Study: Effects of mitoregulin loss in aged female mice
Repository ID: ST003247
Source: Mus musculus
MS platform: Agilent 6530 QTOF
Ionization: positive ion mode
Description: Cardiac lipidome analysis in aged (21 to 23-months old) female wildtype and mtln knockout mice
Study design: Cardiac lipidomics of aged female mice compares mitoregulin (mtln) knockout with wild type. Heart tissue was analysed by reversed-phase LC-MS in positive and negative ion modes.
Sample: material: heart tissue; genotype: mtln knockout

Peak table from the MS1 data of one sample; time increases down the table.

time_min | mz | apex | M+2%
14.53 | 1038.954 | 2.0e4 | -
14.53 | 848.781 | 1.3e4 | -
14.53 | 924.815 | 1.2e4 | -
14.53 | 663.461 | 2.0e3 | -
14.55 | 898.798 | 2.9e4 | -
14.55 | 970.897 | 2.1e4 | -
14.55 | 1050.957 | 1.1e4 | -
14.55 | 764.583 | 9.2e3 | -
14.55 | 1064.971 | 8.9e3 | 31
14.55 | 873.784 | 7.6e3 | -
14.55 | 548.509 | 6.6e3 | -
14.55 | 331.163 | 6.5e3 | -
14.55 | 261.133 | 4.1e3 | -
14.55 | 478.394 | 3.4e3 | -
14.55 | 846.777 | 3.3e3 | -
14.55 | 1057.918 | 2.7e3 | -
14.56 | 968.875 | 2.6e4 | -
14.56 | 317.147 | 1.8e4 | -
14.56 | 303.131 | 1.6e4 | -
14.56 | 966.865 | 1.3e4 | -
14.56 | 647.466 | 7.5e3 | -
14.56 | 1076.970 | 4.2e3 | 40
14.56 | 792.789 | 4.1e3 | -
14.56 | 834.610 | 3.7e3 | -
14.56 | 1090.985 | 3.4e3 | 41
14.56 | 225.212 | 3.1e3 | -
14.56 | 680.489 | 3.0e3 | -
14.56 | 806.579 | 2.9e3 | 35
14.56 | 317.327 | 2.3e3 | -
14.56 | 492.410 | 2.3e3 | -
14.57 | 992.887 | 9.9e3 | -
14.57 | 994.906 | 8.2e3 | -
14.57 | 1018.907 | 4.5e3 | -
14.57 | 1021.939 | 3.7e3 | -
14.58 | 857.768 | 5.5e3 | -
14.59 | 316.324 | 9.8e3 | -
14.59 | 330.338 | 2.8e3 | -
14.59 | 356.355 | 2.5e3 | -
14.59 | 228.108 | 2.3e3 | -
14.61 | 195.123 | 1.7e4 | -
14.61 | 1062.897 | 5.4e3 | -
14.61 | 344.231 | 4.3e3 | -
14.61 | 605.554 | 3.8e3 | -
14.61 | 358.369 | 2.5e3 | -
14.62 | 288.291 | 2.2e4 | -
14.62 | 186.058 | 1.7e4 | 6
14.62 | 316.322 | 1.0e4 | -
14.62 | 1088.915 | 2.8e3 | -
14.63 | 256.178 | 4.9e3 | -
14.64 | 1026.951 | 3.1e4 | -
14.64 | 925.786 | 1.3e4 | -
14.64 | 808.782 | 4.1e3 | -
14.64 | 1151.006 | 2.1e3 | -
14.64 | 196.127 | 2.1e3 | -
14.65 | 938.868 | 3.0e4 | -
14.65 | 912.842 | 2.8e4 | -
14.65 | 834.798 | 1.9e4 | -
14.65 | 995.893 | 5.4e3 | -
14.65 | 1177.022 | 2.5e3 | -
14.68 | 839.787 | 3.7e3 | -
14.68 | 317.324 | 2.5e3 | -
14.69 | 921.882 | 2.5e4 | -
14.69 | 866.815 | 2.4e4 | -
14.69 | 838.809 | 1.6e4 | -
14.69 | 810.796 | 1.4e4 | -
14.69 | 897.780 | 9.4e3 | -
14.69 | 1066.975 | 8.3e3 | -
14.69 | 865.820 | 7.7e3 | -
14.69 | 927.826 | 5.4e3 | -
14.69 | 841.753 | 5.3e3 | -
14.69 | 1076.945 | 4.4e3 | -
14.69 | 819.779 | 3.3e3 | -
14.69 | 845.793 | 3.0e3 | -
14.69 | 563.540 | 2.6e3 | -
14.69 | 1065.956 | 2.6e3 | -
14.69 | 820.772 | 2.3e3 | -
14.70 | 924.811 | 1.3e4 | -
14.70 | 810.785 | 1.3e4 | -
14.70 | 794.790 | 4.9e3 | -
14.70 | 806.569 | 4.1e3 | -
14.70 | 478.389 | 3.8e3 | -
14.70 | 825.771 | 3.7e3 | -
14.70 | 846.769 | 3.6e3 | -
14.70 | 663.454 | 2.6e3 | -
14.70 | 871.777 | 2.5e3 | -
14.70 | 1126.999 | 2.4e3 | -
14.70 | 766.579 | 2.2e3 | -
14.71 | 914.854 | 1.9e4 | -
14.71 | 548.503 | 9.5e3 | -
14.71 | 516.331 | 8.9e3 | -
14.71 | 1078.974 | 6.4e3 | -
14.71 | 997.906 | 6.3e3 | -
14.71 | 1092.980 | 5.8e3 | -
14.71 | 261.132 | 4.2e3 | -
14.71 | 549.506 | 4.0e3 | -
14.71 | 1075.980 | 3.8e3 | -
14.71 | 768.773 | 3.0e3 | -
14.71 | 369.353 | 2.6e3 | -
14.74 | 1020.928 | 7.6e3 | -
14.74 | 751.568 | 4.2e3 | -
14.74 | 885.807 | 4.2e3 | -
14.74 | 953.857 | 3.6e3 | -
14.74 | 1154.031 | 3.2e3 | -
14.74 | 663.459 | 2.3e3 | -
14.74 | 1102.009 | 2.0e3 | -
14.74 | 792.565 | 2.0e3 | -
14.75 | 911.827 | 2.0e4 | -
14.75 | 647.459 | 1.1e4 | -
14.75 | 996.898 | 9.2e3 | -
14.75 | 994.906 | 8.8e3 | -
14.75 | 1048.961 | 8.3e3 | -
14.75 | 1179.044 | 6.6e3 | -
14.75 | 835.611 | 2.4e3 | -
14.75 | 1211.111 | 1.9e3 | -
14.76 | 1022.932 | 8.1e3 | -
14.76 | 1193.058 | 2.3e3 | -
14.76 | 1297.204 | 2.2e3 | 47
14.76 | 1192.074 | 2.1e3 | -
14.77 | 1069.000 | 3.0e4 | -
14.77 | 940.879 | 2.6e4 | -
14.77 | 872.780 | 1.3e4 | -
14.77 | 647.463 | 1.2e4 | -
14.77 | 1050.985 | 9.9e3 | -
14.77 | 1024.966 | 8.3e3 | -
14.77 | 680.487 | 2.6e3 | -
14.77 | 857.774 | 2.4e3 | -
14.78 | 1010.927 | 2.4e4 | -
14.78 | 915.860 | 1.1e4 | -
14.78 | 1104.992 | 4.6e3 | -
14.78 | 832.818 | 4.0e3 | -
14.78 | 858.827 | 3.9e3 | -
14.78 | 1115.022 | 1.9e3 | 84
14.80 | 1181.057 | 5.8e3 | -
14.80 | 1155.041 | 5.8e3 | -
14.80 | 1129.024 | 2.9e3 | -
14.80 | 955.870 | 2.5e3 | -
14.80 | 808.801 | 1.9e3 | -
14.81 | 921.874 | 2.1e4 | -
14.81 | 1036.948 | 1.6e4 | -
14.81 | 949.922 | 1.3e4 | -
14.81 | 838.827 | 1.1e4 | 21
14.81 | 548.507 | 1.0e4 | -
14.81 | 1081.000 | 5.7e3 | -
14.81 | 1119.021 | 3.5e3 | 104
14.81 | 289.115 | 3.4e3 | -
14.81 | 869.784 | 3.3e3 | -
14.81 | 822.772 | 2.4e3 | -
14.81 | 1239.128 | 2.1e3 | -
14.81 | 1265.151 | 1.9e3 | -
14.82 | 942.890 | 2.5e4 | -
14.82 | 1000.959 | 1.5e4 | -
14.82 | 998.924 | 1.2e4 | -
14.82 | 1026.982 | 1.0e4 | -
14.82 | 1095.012 | 5.1e3 | -
14.82 | 834.607 | 4.5e3 | -
14.82 | 1107.013 | 3.8e3 | -
14.82 | 391.286 | 3.6e3 | -
14.82 | 870.782 | 3.2e3 | -
14.82 | 981.891 | 2.6e3 | -
14.83 | 912.859 | 1.8e4 | -
14.83 | 968.894 | 1.8e4 | -
14.83 | 765.583 | 5.6e3 | -
14.83 | 1089.000 | 4.7e3 | -
14.83 | 1103.015 | 4.2e3 | 81
14.83 | 478.392 | 4.0e3 | -
14.83 | 821.792 | 1.9e3 | -
14.84 | 992.919 | 2.9e4 | 56
14.84 | 886.841 | 7.8e3 | -
14.84 | 1062.975 | 7.5e3 | -
14.84 | 1052.996 | 6.1e3 | -
14.84 | 1076.999 | 6.0e3 | -
14.84 | 1279.186 | 4.4e3 | 55
14.84 | 806.575 | 3.8e3 | -
14.84 | 811.627 | 3.5e3 | -
14.84 | 151.097 | 3.4e3 | -
14.84 | 812.643 | 2.4e3 | -
14.84 | 501.412 | 2.1e3 | -
14.85 | 1018.959 | 2.6e4 | -
14.85 | 936.897 | 1.6e4 | -
14.85 | 1005.967 | 1.2e4 | -
14.85 | 1083.010 | 7.4e3 | -
14.85 | 937.887 | 5.8e3 | -
14.85 | 952.854 | 3.0e3 | -
14.85 | 213.191 | 2.4e3 | -
14.85 | 252.229 | 2.3e3 | -
14.85 | 1154.114 | 2.2e3 | -
14.87 | 1012.939 | 2.6e4 | -
14.87 | 969.899 | 1.1e4 | -
14.87 | 1020.949 | 1.1e4 | -
14.87 | 979.943 | 5.4e3 | -
14.87 | 1157.044 | 4.1e3 | -
14.87 | 1091.006 | 3.3e3 | -
14.87 | 895.829 | 3.1e3 | -
14.87 | 884.792 | 2.1e3 | -
14.87 | 1194.134 | 2.1e3 | -
14.88 | 331.162 | 2.0e4 | -
14.88 | 1097.021 | 1.7e4 | -
14.88 | 896.780 | 6.9e3 | -
14.88 | 860.841 | 6.2e3 | -
14.88 | 1064.987 | 5.3e3 | 54
14.88 | 1183.064 | 4.2e3 | 43
14.88 | 835.818 | 3.6e3 | -
14.88 | 1125.053 | 2.8e3 | -
14.88 | 1141.053 | 2.6e3 | 75
14.88 | 1007.943 | 2.5e3 | -
14.88 | 1244.158 | 2.4e3 | 71
14.88 | 1132.037 | 2.0e3 | -
14.88 | 807.580 | 2.0e3 | -
14.89 | 1038.961 | 7.7e3 | -
14.89 | 834.826 | 4.6e3 | -
14.89 | 1109.025 | 2.3e3 | -
14.90 | 1002.974 | 1.6e4 | -
14.90 | 1000.936 | 1.4e4 | -
14.90 | 949.896 | 9.5e3 | -
14.90 | 922.854 | 6.8e3 | -
14.90 | 515.428 | 2.2e3 | -
14.90 | 1282.185 | 2.1e3 | -
14.91 | 970.907 | 2.7e4 | -
14.91 | 893.876 | 1.7e4 | -
14.91 | 1028.994 | 1.2e4 | -
14.91 | 866.849 | 8.6e3 | 24
14.91 | 977.957 | 7.7e3 | -
14.91 | 211.194 | 6.7e3 | -
14.91 | 1055.009 | 6.1e3 | -
14.91 | 492.406 | 3.4e3 | -
14.91 | 1123.040 | 2.3e3 | -
14.91 | 1296.194 | 2.0e3 | -
14.91 | 1270.177 | 1.9e3 | -
14.93 | 225.210 | 1.1e4 | -
14.93 | 923.833 | 5.0e3 | -
14.93 | 172.883 | 2.2e3 | -
14.93 | 1170.137 | 1.9e3 | -
14.94 | 1085.022 | 7.7e3 | -
14.94 | 388.258 | 2.5e3 | -
14.94 | 1222.169 | 1.9e3 | -
14.95 | 962.921 | 2.6e4 | -
14.95 | 1014.954 | 2.3e4 | -
14.95 | 1059.006 | 1.6e4 | 34
14.95 | 1073.023 | 1.4e4 | 31
14.95 | 1099.034 | 7.3e3 | 33
14.95 | 964.924 | 6.6e3 | -
14.95 | 1033.992 | 5.6e3 | -
14.95 | 1048.004 | 5.3e3 | -
14.95 | 937.897 | 5.0e3 | -
14.95 | 1034.982 | 3.2e3 | -
14.95 | 938.882 | 2.5e3 | -
14.95 | 1111.034 | 2.1e3 | -
14.96 | 242.285 | 3.2e3 | -
14.96 | 997.933 | 3.0e3 | -
14.96 | 241.222 | 2.2e3 | -
14.97 | 239.150 | 1.7e4 | -
14.97 | 1210.109 | 1.4e4 | -
14.97 | 318.149 | 6.6e3 | -
14.97 | 862.854 | 6.4e3 | -
14.97 | 1193.107 | 5.3e3 | -
14.97 | 121.122 | 4.7e3 | -
14.97 | 950.879 | 4.3e3 | -
14.97 | 330.336 | 2.7e3 | -
14.97 | 967.871 | 2.7e3 | -
14.97 | 1298.205 | 2.2e3 | -
14.98 | 344.230 | 5.3e3 | -
14.98 | 1057.013 | 4.8e3 | -
14.98 | 943.857 | 2.7e3 | -
14.98 | 999.931 | 2.3e3 | -
15.01 | 1200.124 | 2.8e3 | -
15.01 | 891.839 | 2.0e3 | -
15.08 | 875.793 | 8.7e3 | -
15.08 | 970.884 | 8.6e3 | -
15.08 | 944.870 | 6.6e3 | -
15.08 | 1019.004 | 5.5e3 | -
15.08 | 242.284 | 3.3e3 | -
15.08 | 930.871 | 2.7e3 | -
15.08 | 1252.223 | 2.7e3 | -
15.08 | 926.824 | 2.3e3 | -
15.08 | 965.884 | 2.3e3 | -
15.08 | 955.874 | 2.2e3 | -
15.08 | 1226.203 | 2.2e3 | -
15.08 | 994.901 | 2.2e3 | -
15.08 | 1238.212 | 2.0e3 | 68
15.09 | 288.290 | 2.4e4 | -
15.09 | 948.933 | 1.3e4 | -
15.09 | 984.900 | 8.6e3 | -
15.09 | 960.905 | 7.6e3 | -
15.09 | 1246.164 | 7.0e3 | 47
15.09 | 1045.020 | 6.9e3 | -
15.09 | 1033.024 | 5.5e3 | -
15.09 | 256.176 | 5.2e3 | -
15.09 | 969.879 | 4.0e3 | -
15.09 | 897.781 | 2.4e3 | -
15.09 | 966.869 | 2.3e3 | -
15.09 | 943.865 | 2.3e3 | -
15.09 | 935.896 | 2.2e3 | -
15.09 | 1269.172 | 2.2e3 | -
15.09 | 1072.037 | 2.1e3 | -
15.10 | 647.460 | 8.2e3 | -
15.10 | 751.563 | 3.0e3 | -
15.10 | 957.880 | 2.9e3 | -
15.10 | 1233.143 | 2.5e3 | 59
15.10 | 979.896 | 2.4e3 | -
15.12 | 211.193 | 6.7e3 | -
15.12 | 1097.039 | 2.5e3 | -
15.12 | 993.905 | 2.5e3 | -
15.12 | 995.908 | 2.2e3 | -
15.12 | 1124.048 | 2.1e3 | -
15.13 | 1123.057 | 2.6e3 | -
15.14 | 764.575 | 8.8e3 | -
15.14 | 318.148 | 5.5e3 | -
15.14 | 983.894 | 3.7e3 | -
15.14 | 213.190 | 2.4e3 | -
15.14 | 1028.993 | 2.3e3 | -
15.14 | 1007.914 | 2.0e3 | -
15.15 | 1002.997 | 6.7e3 | -
15.15 | 1223.139 | 3.2e3 | -
15.16 | 1003.987 | 4.7e3 | -
15.16 | 977.963 | 4.0e3 | -
15.16 | 1073.048 | 3.5e3 | -
15.16 | 834.602 | 3.2e3 | -
15.16 | 1047.035 | 2.9e3 | -
15.16 | 1087.073 | 2.8e3 | -
15.16 | 933.895 | 2.5e3 | -
15.16 | 1061.056 | 2.4e3 | -
15.16 | 931.872 | 2.2e3 | -
15.17 | 1345.244 | 9.6e3 | 62
15.17 | 976.973 | 5.3e3 | -
15.17 | 1330.254 | 3.0e3 | -
15.17 | 240.152 | 2.6e3 | -
15.17 | 1336.258 | 2.2e3 | -
15.19 | 765.578 | 4.6e3 | -
15.19 | 1125.061 | 3.8e3 | -
15.19 | 1099.055 | 2.9e3 | -
15.19 | 284.178 | 2.0e3 | -
15.20 | 1009.921 | 1.9e3 | -
15.23 | 1291.189 | 1.0e4 | 54
15.23 | 1031.023 | 2.6e3 | -
15.25 | 1005.000 | 2.7e3 | -
15.26 | 932.867 | 1.9e3 | -
15.27 | 1399.318 | 1.0e4 | 72
15.27 | 1127.074 | 3.0e3 | -
15.34 | 1359.246 | 3.7e3 | 67
15.36 | 172.883 | 2.9e3 | -
15.42 | 107.967 | 3.1e3 | -
15.44 | 284.176 | 2.1e3 | -
15.52 | 1505.352 | 2.6e3 | 73
15.57 | 358.368 | 2.4e3 | -
15.61 | 1573.414 | 5.2e3 | 82
15.70 | 228.105 | 3.5e3 | -
15.71 | 1525.412 | 2.6e3 | -
15.81 | 1527.424 | 2.6e3 | 74
15.83 | 1501.413 | 2.0e3 | 83
15.94 | 241.223 | 2.2e3 | -
16.04 | 317.324 | 2.5e3 | -
16.13 | 316.321 | 1.0e4 | -
16.18 | 326.255 | 2.0e3 | -
16.38 | 388.255 | 2.6e3 | -
16.47 | 478.390 | 3.9e3 | -
16.50 | 356.352 | 2.6e3 | -
16.68 | 549.507 | 3.7e3 | -
16.77 | 663.455 | 1.9e3 | -
16.86 | 216.923 | 2.3e3 | -
16.89 | 492.405 | 3.2e3 | -
16.94 | 529.441 | 2.3e3 | -
17.03 | 332.164 | 3.0e3 | -
17.09 | 548.504 | 8.6e3 | -
17.11 | 226.212 | 1.9e3 | -
17.19 | 252.228 | 2.6e3 | -
17.24 | 501.409 | 3.3e3 | -
17.31 | 515.425 | 3.3e3 | -
17.32 | 151.096 | 4.2e3 | -
17.32 | 213.191 | 2.0e3 | -
17.38 | 241.222 | 3.1e3 | -
17.41 | 266.243 | 2.0e3 | -
17.42 | 330.335 | 2.8e3 | -
17.42 | 289.116 | 1.9e3 | -
17.45 | 227.206 | 4.2e3 | -
17.46 | 331.161 | 1.8e4 | -
17.50 | 241.223 | 2.9e3 | -
17.52 | 391.285 | 4.3e3 | -
17.59 | 225.209 | 1.2e4 | -
17.59 | 239.224 | 9.2e3 | -
17.60 | 210.978 | 2.0e3 | -
17.61 | 242.284 | 4.6e3 | -
17.61 | 132.139 | 3.0e3 | -
17.63 | 305.157 | 4.7e3 | -
17.63 | 113.107 | 2.9e3 | -
17.64 | 217.104 | 2.0e4 | -
17.64 | 261.131 | 1.3e4 | -
17.65 | 226.950 | 8.0e3 | -
17.65 | 365.106 | 4.7e3 | -
17.65 | 233.077 | 3.4e3 | -
17.65 | 430.916 | 2.6e3 | -
17.65 | 277.104 | 2.6e3 | -
17.65 | 362.926 | 2.4e3 | -
17.65 | 158.963 | 2.2e3 | -
17.65 | 527.159 | 2.0e3 | -
17.65 | 498.900 | 1.9e3 | -
17.66 | 146.163 | 6.6e3 | -
17.67 | 218.110 | 1.9e3 | -
